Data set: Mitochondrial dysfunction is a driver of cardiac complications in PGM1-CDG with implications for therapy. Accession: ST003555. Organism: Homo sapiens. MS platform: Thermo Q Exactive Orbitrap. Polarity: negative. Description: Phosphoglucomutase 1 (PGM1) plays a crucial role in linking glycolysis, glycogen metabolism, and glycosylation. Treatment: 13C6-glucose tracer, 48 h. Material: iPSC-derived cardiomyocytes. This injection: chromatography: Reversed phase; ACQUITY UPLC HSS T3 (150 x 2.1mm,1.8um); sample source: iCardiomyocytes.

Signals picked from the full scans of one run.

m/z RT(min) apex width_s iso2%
100.934 12.17 7.0e6 7 -
130.944 12.18 1.4e7 23 -
87.009 12.19 1.6e7 14 -
218.140 12.20 9.9e6 211 -
100.934 12.20 7.0e6 6 -
117.056 12.20 3.7e6 57 -
141.056 12.20 9.0e5 49 -
119.035 12.21 4.7e6 2 -
145.051 12.23 1.6e6 68 -
87.044 12.23 5.0e5 14 -
119.035 12.24 4.5e6 3 -
346.055 12.29 1.7e6 16 -
117.056 12.33 3.8e6 60 -
119.035 12.35 5.8e6 36 -
100.934 12.37 6.9e6 5 -
183.028 12.38 3.2e6 59 -
87.009 12.40 1.4e7 16 -
147.030 12.40 4.8e5 13 -
202.072 12.41 7.3e5 42 -
187.061 12.41 6.1e5 104 -
99.045 12.46 3.8e6 34 -
114.093 12.46 3.3e6 65 -
147.067 12.46 2.8e6 61 -
219.143 12.46 1.1e6 199 -
192.034 12.46 5.0e5 14 -
155.002 12.54 7.7e6 2 -
141.056 12.54 1.1e6 6 -
147.030 12.54 5.5e5 9 -
204.981 12.56 1.8e6 15 -
141.056 12.61 1.0e6 6 -
155.002 12.62 7.6e6 5 -
178.051 12.62 3.5e6 14 -
153.056 12.65 5.8e5 24 -
130.944 12.68 1.4e7 8 -
87.009 12.68 1.2e7 13 -
155.002 12.69 7.9e6 6 -
181.051 12.69 1.4e6 16 -
188.093 12.69 1.2e6 52 -
130.944 12.71 1.1e7 2 -
147.030 12.72 8.0e5 12 -
94.030 12.73 2.5e6 915 -
113.025 12.73 6.7e5 180 -
189.077 12.73 6.6e5 66 -
130.944 12.76 1.1e7 3 -
151.040 12.78 5.6e5 42 -
159.030 12.78 4.9e5 21 -
155.002 12.81 7.9e6 6 -
246.171 12.83 5.1e5 74 -
157.051 12.83 4.9e5 88 -
132.924 12.85 4.2e6 21 -
108.996 12.85 1.5e6 123 -
122.061 12.85 6.3e5 238 -
169.018 12.89 1.5e6 221 -
155.002 12.90 8.0e6 26 -
214.181 12.90 4.7e6 128 -
144.067 12.90 1.3e6 61 -
88.049 12.94 7.3e6 40 -
117.020 12.94 6.3e6 20 -
119.035 12.94 5.3e6 13 -
94.981 12.94 3.4e6 216 -
130.944 12.96 1.3e7 6 -
176.039 12.99 1.1e6 16 -
154.088 13.01 3.7e6 44 -
158.082 13.01 2.3e6 32 -
158.893 13.06 5.0e5 2 -
117.020 13.08 9.0e6 8 -
103.004 13.10 1.8e6 23 -
159.067 13.10 7.2e5 109 -
158.893 13.11 5.0e5 3 -
117.020 13.14 1.7e7 3 -
242.140 13.16 5.8e5 100 -
119.035 13.17 4.5e6 6 -
172.098 13.17 4.5e6 154 -
132.924 13.17 4.4e6 22 -
169.048 13.17 4.1e6 49 -
156.103 13.17 4.0e6 137 -
158.893 13.17 5.5e5 3 -
127.040 13.18 1.2e6 85 -
186.974 13.18 7.0e5 152 -
186.077 13.18 5.8e5 144 -
181.010 13.18 4.9e5 126 -
125.061 13.18 4.6e5 64 -
87.009 13.23 9.1e6 9 -
130.944 13.24 1.1e7 6 -
212.911 13.24 9.1e5 14 -
112.986 13.25 1.1e7 9 -
147.030 13.25 2.9e6 19 -
133.014 13.26 5.6e6 18 -
119.035 13.27 3.8e6 3 -
145.087 13.28 2.5e6 13 -
118.023 13.28 2.2e6 8 -
99.009 13.28 1.3e6 33 -
141.016 13.29 6.9e5 4 -
199.023 13.30 9.6e5 20 -
132.924 13.31 3.5e6 27 -
172.958 13.31 2.7e6 32 -
73.030 13.31 1.7e6 30 -
130.944 13.32 1.2e7 6 -
122.025 13.32 3.2e6 663 -
150.056 13.32 1.0e6 262 -
243.081 13.32 7.1e5 12 -
155.002 13.35 7.2e6 33 -
133.014 13.36 8.6e6 5 -
158.893 13.39 4.4e5 6 -
133.014 13.40 1.0e7 2 -
261.073 13.40 1.3e6 21 -
611.146 13.40 4.6e5 19 -
247.057 13.44 3.0e6 17 -
275.089 13.44 7.0e5 18 -
229.047 13.44 5.5e5 17 -
87.047 13.47 6.8e5 13 -
244.155 13.48 5.0e5 124 -
115.040 13.49 8.5e6 13 -
130.944 13.50 1.1e7 9 -
154.088 13.51 4.1e6 28 -
117.056 13.51 3.0e6 29 -
196.013 13.51 1.3e6 14 -
215.185 13.51 6.9e5 43 -
115.040 13.54 1.1e7 5 -
78.959 13.57 1.3e6 22 -
141.056 13.57 1.2e6 5 -
112.986 13.58 1.3e7 16 -
130.944 13.59 9.2e6 3 -
210.029 13.59 7.0e6 17 -
258.207 13.59 5.4e5 65 -
421.064 13.60 1.0e6 10 -
175.036 13.60 9.1e5 12 -
132.030 13.60 6.9e5 14 -
147.030 13.61 1.4e7 10 -
232.011 13.61 1.5e6 18 -
141.056 13.61 1.1e6 9 -
236.024 13.61 8.9e5 14 -
115.040 13.62 1.5e7 2 -
147.030 13.64 1.6e7 3 -
115.004 13.64 3.0e6 8 -
274.166 13.64 7.8e5 75 -
190.055 13.67 2.8e6 16 -
228.197 13.69 5.2e5 35 -
203.050 13.69 5.0e5 12 -
115.004 13.74 1.3e7 5 -
129.020 13.74 6.1e6 9 -
145.087 13.75 2.8e6 25 -
71.014 13.75 7.3e5 6 -
119.035 13.76 5.7e6 23 -
131.035 13.76 2.9e6 22 -
143.072 13.79 1.8e6 88 -
129.020 13.80 7.7e6 3 -
236.999 13.80 6.6e5 17 -
115.004 13.82 1.7e7 4 -
212.075 13.82 1.7e7 9 -
116.929 13.82 1.3e7 3 -
71.014 13.84 9.5e5 10 -
289.018 13.84 6.7e5 10 -
215.018 13.85 2.3e6 17 -
271.044 13.86 5.3e5 11 -
134.018 13.87 1.4e7 10 1
161.046 13.87 7.9e6 10 -
135.019 13.87 3.4e6 19 -
89.025 13.87 2.9e6 96 -
154.997 13.87 5.7e5 16 -
119.035 13.88 5.0e6 16 -
133.012 13.88 3.0e6 12 -
613.141 13.89 8.4e5 13 -
179.035 13.90 5.1e5 27 -
129.020 13.91 9.0e6 5 -
232.940 13.94 3.1e6 18 -
129.020 13.95 1.1e7 7 1
174.037 13.95 1.4e6 2 -
163.025 13.96 9.9e5 39 -
229.033 13.96 6.3e5 24 -
133.017 13.97 1.5e6 9 -
246.955 13.98 8.2e5 22 -
130.051 14.00 1.2e7 5 -
273.966 14.00 5.1e6 5 -
202.109 14.01 4.0e6 6 -
188.057 14.02 6.8e6 3 -
587.031 14.03 1.3e6 22 -
148.033 14.05 2.5e6 8 -
112.041 14.05 1.4e6 17 -
133.017 14.05 1.0e6 11 -
130.051 14.05 1.5e7 12 -
273.966 14.05 6.9e6 12 3
114.020 14.05 3.0e6 17 -
156.031 14.05 1.4e6 16 -
196.023 14.05 1.0e6 17 -
274.966 14.05 7.7e5 14 -
133.018 14.05 6.2e5 5 -
371.071 14.05 5.3e5 10 -
145.014 14.06 9.4e6 6 -
256.044 14.06 2.9e6 17 -
188.057 14.07 1.3e7 3 -
88.041 14.07 1.7e6 15 -
132.030 14.07 5.4e5 18 -
261.073 14.08 4.6e5 15 -
212.075 14.09 1.6e7 8 -
312.070 14.10 5.2e5 14 -
628.057 14.12 1.6e6 15 -
174.047 14.12 8.2e5 6 -
202.109 14.13 6.5e6 9 -
174.038 14.13 1.6e6 7 -
